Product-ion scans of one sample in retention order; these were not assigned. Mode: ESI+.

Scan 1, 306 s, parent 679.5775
[184.0727 100]
[185.0765 79]
[186.0766 70]
[59.0632 21]
[619.2965 20]
[187.0796 13]
[59.0725 9]
[188.0827 6]
[59.0847 4]

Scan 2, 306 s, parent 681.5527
[681.5508 100]
[622.4767 37]
[621.3088 35]
[498.4859 19]
[565.2432 11]
[509.1855 9]
[639.3203 6]
[468.4802 4]
[474.4632 3]
[492.4785 2]
[433.1470 2]
[223.0485 2]
[271.2022 1]
[453.1221 1]

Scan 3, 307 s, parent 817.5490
[817.5558 100]
[688.3937 67]
[632.3311 26]
[576.2698 22]
[744.4577 15]
[219.1753 11]
[800.5272 6]
[163.1122 4]
[757.5527 4]
[697.5158 4]
[264.2697 3]
[713.4954 3]
[470.2371 3]
[757.4806 2]
[444.2124 2]

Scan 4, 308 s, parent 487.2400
[417.1586 100]
[427.0093 54]
[487.2424 46]
[232.9827 39]
[324.9055 23]
[361.0935 20]
[147.0195 16]
[229.0008 9]
[165.0313 8]
[427.0302 7]
[210.9928 6]
[146.8729 6]
[57.0741 3]
[225.0645 3]

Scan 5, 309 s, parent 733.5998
[675.5422 100]
[184.0723 65]
[715.5825 3]

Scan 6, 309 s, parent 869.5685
[675.5458 100]
[184.0731 24]
[869.5710 19]

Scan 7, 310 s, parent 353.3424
[232.9831 100]
[293.0056 56]
[353.3453 51]
[148.8883 32]
[69.0732 21]
[146.8723 15]
[195.0370 8]
[116.9692 7]
[127.0855 6]
[311.1389 6]
[293.0385 5]

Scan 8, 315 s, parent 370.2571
[370.2589 100]
[262.2533 37]
[162.9471 32]
[361.2536 23]
[222.0222 14]
[184.0700 9]
[340.7257 8]
[86.0982 6]
[263.2379 5]
[135.9236 4]
[118.9255 3]
[240.0232 3]

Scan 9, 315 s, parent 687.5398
[687.5419 100]
[184.0733 70]
[669.5323 11]

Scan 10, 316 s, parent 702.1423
[184.0732 100]
[125.0002 5]
[683.5452 4]

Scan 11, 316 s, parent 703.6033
[184.0737 100]
[185.0764 33]
[186.0778 15]
[124.9999 4]
[685.5566 3]

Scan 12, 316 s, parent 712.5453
[712.5365 100]
[184.0710 26]
[701.5748 11]
[664.4630 10]
[453.8070 9]
[682.9995 8]
[524.5008 7]
[518.4868 7]
[701.6002 3]
[262.2867 2]

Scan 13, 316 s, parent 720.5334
[720.5311 100]
[518.4921 13]
[500.4832 10]
[690.9940 8]
[680.4323 4]
[280.2624 3]
[184.0743 2]
[461.7863 2]
[718.2225 1]
[650.4304 1]
[262.2531 1]
[654.4343 1]
[538.4220 1]

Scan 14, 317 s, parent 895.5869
[701.5582 100]
[184.0728 24]
[895.5883 16]

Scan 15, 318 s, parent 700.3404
[184.0735 100]
[683.5372 18]

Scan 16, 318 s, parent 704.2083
[184.0730 100]
[185.0766 32]
[186.0775 14]
[124.9982 8]
[686.0344 7]
[704.2111 4]

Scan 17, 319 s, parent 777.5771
[777.5833 100]
[184.0742 32]
[718.4507 14]
[594.4579 14]
[185.0738 5]
[680.4237 4]
[759.5757 4]
[680.4390 4]
[444.2134 3]
[775.0471 3]
[503.3201 2]
[447.2002 2]
[370.2451 2]
[86.0987 2]
[723.5470 2]
[583.2491 2]
[583.2695 2]

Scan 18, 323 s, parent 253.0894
[195.0355 100]
[116.9682 79]
[59.0638 39]
[253.0880 11]
[134.9776 6]
[114.9506 4]

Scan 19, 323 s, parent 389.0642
[195.0359 100]
[116.9684 38]
[371.0547 18]
[134.9784 5]
[389.0650 4]
[152.9897 3]

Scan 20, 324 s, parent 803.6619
[803.6648 100]
[184.0728 36]
[744.4612 19]
[620.4744 16]
[743.4554 4]
[598.4977 3]
[619.4731 3]
[801.1585 2]
[684.4089 2]
[519.2728 2]
[185.0740 2]
[146.9839 2]
[619.4537 1]
[785.5970 1]

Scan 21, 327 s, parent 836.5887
[778.5347 100]
[184.0744 26]
[836.5786 24]
[777.4429 5]
[582.2927 5]
[778.5901 4]
[512.4969 4]

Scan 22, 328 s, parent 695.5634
[695.5662 100]
[636.4880 33]
[580.5401 22]
[512.4915 10]
[512.5112 5]
[488.4906 5]
[482.4977 4]
[512.5307 2]
[510.9245 1]
[636.4515 1]

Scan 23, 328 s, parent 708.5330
[708.5345 100]
[488.4843 11]
[679.0029 8]
[506.4906 7]
[668.4354 6]
[280.2634 2]
[683.4885 1]
[636.4714 1]
[455.7904 1]
[346.0240 1]
[525.5076 1]
[640.3367 1]
[624.3958 1]
[184.0725 1]
[706.3215 1]

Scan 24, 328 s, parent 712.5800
[653.4706 100]
[529.4760 67]
[652.4683 13]
[528.4728 10]
[146.9815 3]

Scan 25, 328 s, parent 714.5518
[714.5491 100]
[529.4802 15]
[655.4784 12]
[489.4854 8]
[653.4695 7]
[530.4749 7]
[655.5016 6]
[531.4792 5]
[652.4577 5]
[518.4866 3]
[507.4940 3]
[146.9820 2]
[529.5282 2]
[184.0738 2]
[654.4706 1]

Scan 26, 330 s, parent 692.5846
[184.0734 100]
[185.0757 35]
[186.0763 26]
[674.5709 10]
[187.0824 6]
[186.0954 5]
[86.0963 3]

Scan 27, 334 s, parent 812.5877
[754.5389 100]
[812.5912 41]
[184.0738 20]
[752.5134 9]

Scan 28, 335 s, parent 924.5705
[730.5378 100]
[924.5667 32]
[184.0733 12]

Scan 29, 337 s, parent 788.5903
[730.5376 100]
[184.0735 18]
[594.4875 7]

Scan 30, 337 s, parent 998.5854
[804.5518 100]
[998.5840 28]
[219.1754 13]
[184.0728 9]

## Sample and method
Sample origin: Homo sapiens
Method: QTOF positive mode
Material: plasma
Study: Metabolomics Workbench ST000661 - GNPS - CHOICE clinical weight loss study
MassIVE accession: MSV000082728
